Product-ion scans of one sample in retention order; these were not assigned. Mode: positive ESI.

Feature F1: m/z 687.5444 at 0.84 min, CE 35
strong (>30%): 687.5432 658.0527 580.0153 528.3630 283.8028 273.8804 262.0648 190.2360 133.0854 89.0593 87.0436
medium (5-30%): 154.9905

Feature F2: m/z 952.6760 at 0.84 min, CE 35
strong (>30%): 503.8889 474.0102 278.1613 226.9910 161.8994 122.0908

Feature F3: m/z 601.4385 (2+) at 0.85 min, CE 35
strong (>30%): 173.4620 133.0858
medium (5-30%): 639.2954 547.4830 531.0437 426.4790 417.2587 416.2541 408.0965 400.1370 300.5966 229.5257 193.4506 177.1118 168.9917 154.9688 123.8366 118.4233 110.5640

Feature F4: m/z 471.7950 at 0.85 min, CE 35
strong (>30%): 271.1747 195.1723 169.8796 89.0596 75.0124

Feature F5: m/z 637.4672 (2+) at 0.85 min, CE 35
strong (>30%): 173.4577 147.3693 147.3596 147.3498 133.0854
medium (5-30%): 1164.9377 911.1121 661.4360 542.5089 346.0205 343.5824 302.1957 250.0400 241.2270 226.2806 213.9862 209.5570 173.4668 170.0455 147.3417 147.3313 120.6210

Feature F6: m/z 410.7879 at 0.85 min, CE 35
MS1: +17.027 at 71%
strong (>30%): 272.2843 216.7561 170.9820 104.0248 102.0877 99.8550 89.0595

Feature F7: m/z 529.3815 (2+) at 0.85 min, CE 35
strong (>30%): 173.4601
medium (5-30%): 982.4843 369.2758 321.2945 243.0656 234.3417 229.4881 222.3008 201.6499 162.2287 158.9126 138.6018 133.0857 125.0858 125.0608 119.8540
weak (<5%): 103.0460

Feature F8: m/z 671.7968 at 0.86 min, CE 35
strong (>30%): 660.3876 654.5406 630.7246 589.1020 572.9122 448.6537 262.3240 164.1682 133.0858 103.8577 89.0594 83.8999

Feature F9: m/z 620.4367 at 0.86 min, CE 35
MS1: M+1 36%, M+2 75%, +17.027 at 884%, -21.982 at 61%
strong (>30%): 620.4391 133.0855 89.0594
medium (5-30%): 603.4104 558.6401 277.2155 233.1893 174.9442 144.9657 120.9553

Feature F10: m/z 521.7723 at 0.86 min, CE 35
strong (>30%): 512.6747 405.0340 327.0627 320.3336 308.1171 285.2964 269.1705 237.0609 225.7548 204.0264 188.1076 150.8928 135.8241 127.9214 89.0593

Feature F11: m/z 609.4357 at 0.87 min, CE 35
strong (>30%): 133.0851 126.1640 90.1249 89.0595

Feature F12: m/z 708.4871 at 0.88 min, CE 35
strong (>30%): 663.4583 607.3947 551.3303 495.2698 439.2070
medium (5-30%): 691.4651 659.9130 646.1089 383.1439 277.2175 262.0657 233.1911 214.1784 196.0542 133.0865 125.9277 89.0600

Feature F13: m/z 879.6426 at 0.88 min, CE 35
strong (>30%): 879.6415 177.1117 133.0856
medium (5-30%): 558.4347 558.3789 378.2792 366.8052 221.1379 183.8049 161.1175 150.8408 134.0887

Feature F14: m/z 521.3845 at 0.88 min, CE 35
strong (>30%): 518.5848 461.0084 423.3691 368.6701 351.1477 328.0865 315.1614 286.0464 243.0667 201.8719 200.1823 175.9941 89.0593

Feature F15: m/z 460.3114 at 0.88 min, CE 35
strong (>30%): 382.8241 331.6711 275.1994 206.8790 133.0856

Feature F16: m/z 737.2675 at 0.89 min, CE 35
strong (>30%): 598.8086 580.6537 438.5330 320.7254 189.0292 135.8198

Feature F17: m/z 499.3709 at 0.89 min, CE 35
strong (>30%): 484.7119 362.8672 201.1257 168.0936 164.9201 133.0856 125.0664 106.0761 89.0595

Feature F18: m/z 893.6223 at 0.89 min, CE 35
strong (>30%): 481.7107 398.2110 393.2556 338.7593 308.1849 303.7215 303.6990 272.1829 254.7125 228.9771 133.0858 126.1020 104.1311

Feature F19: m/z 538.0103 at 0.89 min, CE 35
strong (>30%): 373.8854 306.8495 241.3047 232.9551 137.0646 133.0856 110.1453 89.0594 77.8835

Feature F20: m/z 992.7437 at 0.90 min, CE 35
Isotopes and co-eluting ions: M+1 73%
strong (>30%): 704.9511 563.7818 539.9619 366.9777 325.8239 242.1540 200.9633

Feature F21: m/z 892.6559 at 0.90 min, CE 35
strong (>30%): 717.9213 677.9678 608.4750 542.2639 315.8504 150.9877 133.0856 109.9788 105.0690 104.9218 94.9876 93.9660 92.8731

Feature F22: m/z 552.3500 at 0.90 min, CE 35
strong (>30%): 463.5201 312.2838 273.7657 231.2509 177.1125 158.9404 158.8054 145.8406 133.0856 123.8658 89.0595

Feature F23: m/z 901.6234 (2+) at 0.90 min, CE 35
strong (>30%): 173.4632
medium (5-30%): 1650.2782 1129.1365 1112.5111 507.4887 455.5905 328.1181 306.6432 178.1135 173.4538 159.5782

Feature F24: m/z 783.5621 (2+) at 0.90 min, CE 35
strong (>30%): 173.4628
medium (5-30%): 465.0927 419.4445 362.3977 311.1070 266.9488 182.1784 172.6121 141.6545 136.4432

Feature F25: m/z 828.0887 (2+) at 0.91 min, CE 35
strong (>30%): 173.4670 173.4578 147.3648 147.3548
medium (5-30%): 1530.9333 1086.8965 1032.1010 810.9564 633.0967 593.8082 447.2487 413.6999 304.6869 282.8403 226.1876 189.7430 160.7912 147.3839 147.3746 147.3447 147.3353 143.2021

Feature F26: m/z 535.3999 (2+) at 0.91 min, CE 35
strong (>30%): 177.1118 173.4655 173.4557 133.0856
medium (5-30%): 844.5285 673.3768 572.3135 453.8035 413.6406 406.7501 372.8915 356.8658 313.3088 304.2842 233.2605 219.5213 202.3311 199.9033 178.1159 167.9689 134.0891 130.7367

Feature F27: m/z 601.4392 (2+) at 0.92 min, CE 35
strong (>30%): 173.4665 173.4570 133.0856
medium (5-30%): 928.6777 603.4097 488.0047 417.2601 416.2572 392.6991 289.1107 280.0417 273.7640 265.2593 229.2023 223.4477 220.4291 212.2248 206.8538 204.7266 196.6195 177.1117 164.9203

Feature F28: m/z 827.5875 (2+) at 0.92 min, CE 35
strong (>30%): 173.4586
medium (5-30%): 1511.5573 1099.2192 925.0696 791.1641 519.1127 402.0752 282.0907 195.0965 173.4679 154.8139

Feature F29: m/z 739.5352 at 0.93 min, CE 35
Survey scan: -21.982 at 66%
strong (>30%): 553.0455 456.4679 309.2595 289.9790 152.1206 147.9625 100.0340 89.0594

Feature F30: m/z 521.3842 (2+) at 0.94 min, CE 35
strong (>30%): 173.4600 147.3614
medium (5-30%): 871.0812 585.9139 561.1332 380.0573 320.3496 243.7539 220.5130 179.2342 176.1105 165.0474 147.3892 147.3801 147.3711 147.3513 147.3231 143.3577 136.7472 133.0857 125.9047 105.0697

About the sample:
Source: Homo sapiens
Instrument: Obitrap ID-X Tribrid
Run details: material: tibial bone; decomposition stage: Fresh; method: reversed-phase C18, positive ESI, lipidomics; clinical group: deceased body donor; time: 2-10 days (fresh, pre-placement)
Study: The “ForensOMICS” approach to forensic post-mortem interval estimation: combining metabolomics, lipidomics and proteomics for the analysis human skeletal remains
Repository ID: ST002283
